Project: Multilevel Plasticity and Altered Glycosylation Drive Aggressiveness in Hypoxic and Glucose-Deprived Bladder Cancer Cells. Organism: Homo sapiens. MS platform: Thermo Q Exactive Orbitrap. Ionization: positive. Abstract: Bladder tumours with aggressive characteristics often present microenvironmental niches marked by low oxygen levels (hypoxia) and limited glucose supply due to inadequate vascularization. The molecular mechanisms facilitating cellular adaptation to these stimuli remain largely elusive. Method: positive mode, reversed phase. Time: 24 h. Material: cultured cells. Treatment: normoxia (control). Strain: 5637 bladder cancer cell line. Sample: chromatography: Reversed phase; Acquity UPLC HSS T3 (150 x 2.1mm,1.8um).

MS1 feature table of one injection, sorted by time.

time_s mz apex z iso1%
349 115.9643 1.7e5 - -
349 280.0976 1.4e5 - -
349 240.0679 8.7e4 - -
349 370.0258 7.4e4 - -
350 265.1222 2.5e5 - -
350 97.5343 9.5e4 - -
350 155.0011 8.7e4 - -
350 103.0324 8.2e4 - -
350 129.0527 7.6e4 - -
350 289.9268 7.4e4 - -
350 249.1447 7.0e4 - -
350 159.1168 6.4e4 - -
351 99.0142 3.6e5 - -
351 225.1094 9.1e4 - -
352 90.0090 2.7e5 - -
352 249.9387 7.0e4 - -
352 105.0339 6.7e4 - -
352 131.0858 6.6e4 - -
352 150.9511 6.3e4 - -
354 219.9725 1.4e5 - -
354 155.0429 1.1e5 - -
354 113.9973 9.5e4 - -
354 213.9830 9.0e4 - -
354 109.0111 8.9e4 - -
354 125.9815 8.0e4 - -
354 110.0159 7.9e4 - -
355 126.9898 3.4e5 - -
355 171.0056 1.8e5 - -
355 241.0682 1.0e5 - -
355 281.1649 9.3e4 - -
355 185.1146 8.9e4 - -
355 318.1181 7.3e4 - -
355 109.0765 7.3e4 - -
355 125.9910 7.1e4 - -
355 189.1104 6.9e4 - -
356 124.0439 1.8e5 - -
356 115.9642 1.8e5 - -
356 232.9675 1.2e5 - -
357 155.0416 1.5e5 - -
357 417.8464 1.2e5 - -
357 150.0914 1.2e5 - -
357 163.9906 8.7e4 - -
357 211.1692 8.5e4 - -
357 299.9130 8.1e4 - -
357 118.0473 7.8e4 - -
357 413.2660 7.3e4 - -
357 321.8987 6.8e4 - -
357 166.0644 6.5e4 - -
359 100.0148 2.0e5 - -
359 143.1260 1.3e5 - -
359 108.0009 1.1e5 - -
359 164.1071 9.1e4 - -
359 79.0187 9.0e4 - -
359 205.9717 8.9e4 - -
359 148.4745 8.0e4 - -
359 211.1330 7.3e4 - -
359 74.0330 7.1e4 - -
359 103.0951 6.6e4 - -
360 282.2789 1.6e5 - -
360 158.9487 7.1e4 - -
360 164.1265 7.0e4 - -
360 146.0385 5.4e4 - -
361 90.0090 3.2e5 - -
361 96.9724 1.9e5 - -
361 177.1638 1.3e5 - -
361 117.9598 8.4e4 - -
361 216.1746 7.2e4 - -
362 137.9985 2.5e5 - -
362 158.0363 2.0e5 - -
362 166.0225 1.5e5 - -
362 147.5398 1.4e5 - -
362 113.9598 1.0e5 - -
362 284.2944 9.0e4 - -
362 270.1310 8.4e4 - -
362 127.9823 7.6e4 - -
362 112.9562 7.4e4 - -
364 155.5286 3.3e5 - -
364 163.5147 2.5e5 - -
364 192.5654 1.8e5 - -
364 179.5395 1.6e5 - -
364 181.0570 1.6e5 - -
364 348.0753 1.6e5 - -
364 322.0240 1.1e5 - -
364 283.0756 9.0e4 - -
364 135.0155 8.8e4 - -
364 83.0862 8.4e4 - -
365 164.0631 1.6e5 - -
365 284.9480 8.9e4 - -
365 190.1225 8.3e4 - -
365 299.9128 8.0e4 - -
365 166.9550 6.4e4 - -
366 181.0285 2.2e5 - -
366 148.9740 1.6e5 - -
366 196.0039 8.6e4 - -
367 149.0293 1.3e5 - -
367 253.1797 8.4e4 - -
367 233.9665 7.9e4 - -
367 179.9856 7.6e4 - -
367 188.1433 5.7e4 - -
369 209.1536 1.8e5 - -
369 183.1380 7.3e4 - -
369 91.0548 7.2e4 - -
369 318.1182 6.0e4 - -
370 372.3106 2.8e5 1 27
370 415.2111 1.4e5 - -
370 243.0837 1.2e5 - -
370 239.1642 8.3e4 - -
371 113.9704 1.2e5 - -
371 302.3052 1.2e5 - -
371 101.9848 9.7e4 - -
371 77.9994 7.8e4 - -
371 404.3368 7.2e4 - -
371 107.0707 6.1e4 - -
371 165.0676 6.0e4 - -
372 134.0966 8.5e4 - -
372 112.0066 8.4e4 - -
372 153.0545 6.5e4 - -
374 126.0915 1.3e5 - -
374 117.0913 8.1e4 - -
374 79.0188 7.8e4 - -
375 304.2996 1.5e5 - -
375 241.0682 8.9e4 - -
375 206.1175 7.4e4 - -
375 248.1432 6.9e4 - -
375 175.1116 6.6e4 - -
376 333.1096 2.8e5 - -
376 295.1539 1.7e5 - -
376 148.9771 1.7e5 - -
376 136.0385 1.3e5 - -
376 162.9737 1.2e5 - -
376 301.1619 1.2e5 - -
376 149.1173 1.1e5 - -
376 149.0295 8.1e4 - -
376 174.9921 7.7e4 - -
376 178.9459 7.6e4 - -
376 97.5343 7.2e4 - -
376 191.9776 6.4e4 - -
378 90.0090 2.2e5 - -
378 252.9971 1.8e5 - -
378 98.9846 1.0e5 - -
378 130.0434 9.8e4 - -
378 192.9764 6.4e4 - -
378 114.0958 6.3e4 - -
379 251.0000 2.3e5 - -
379 348.9899 1.7e5 - -
379 350.9869 1.5e5 - -
379 364.9639 1.3e5 - -
379 366.9611 1.2e5 - -
379 255.1953 9.4e4 - -
379 211.1692 8.1e4 - -
379 123.0919 7.7e4 - -
379 170.1539 7.7e4 - -
379 163.9907 7.4e4 - -
380 154.4858 9.3e4 - -
380 83.0153 7.8e4 - -
380 205.9717 7.4e4 - -
380 181.1587 6.5e4 - -
381 401.8741 9.2e4 - -
381 140.4882 7.7e4 - -
381 125.9911 7.2e4 - -
381 74.0330 7.1e4 - -
381 111.0099 6.7e4 - -
381 168.0102 5.9e4 - -
383 90.0091 2.3e5 - -
383 103.0324 8.4e4 - -
383 498.4597 7.5e4 - -
383 400.2718 7.2e4 - -
383 145.9854 6.7e4 - -
383 182.9197 5.7e4 - -
383 164.1152 5.2e4 - -
384 205.0172 9.0e4 - -
384 129.0526 8.1e4 - -
384 149.0293 8.0e4 - -
384 138.0912 5.7e4 - -
384 285.8940 5.5e4 - -
385 153.0328 3.0e5 - -
385 115.9578 8.3e4 - -
385 205.1587 6.9e4 - -
385 232.9283 6.2e4 - -
385 213.9830 5.8e4 - -
386 115.9644 2.0e5 - -
386 301.1044 1.5e5 - -
386 342.1912 9.1e4 - -
386 125.9490 8.5e4 - -
386 149.0598 8.0e4 - -
386 91.0548 7.3e4 - -
386 143.0107 7.0e4 - -
386 162.0995 5.7e4 - -
388 154.9388 1.3e5 - -
388 154.9849 8.4e4 - -
388 314.3050 8.3e4 - -
388 195.1744 7.2e4 - -
388 228.1959 6.5e4 - -
389 398.3264 2.0e5 - -
389 91.0251 8.8e4 - -
389 113.9598 7.3e4 - -
390 105.4925 9.5e4 - -
390 83.0395 9.3e4 - -
390 141.1273 6.0e4 - -
391 148.9772 1.2e5 - -
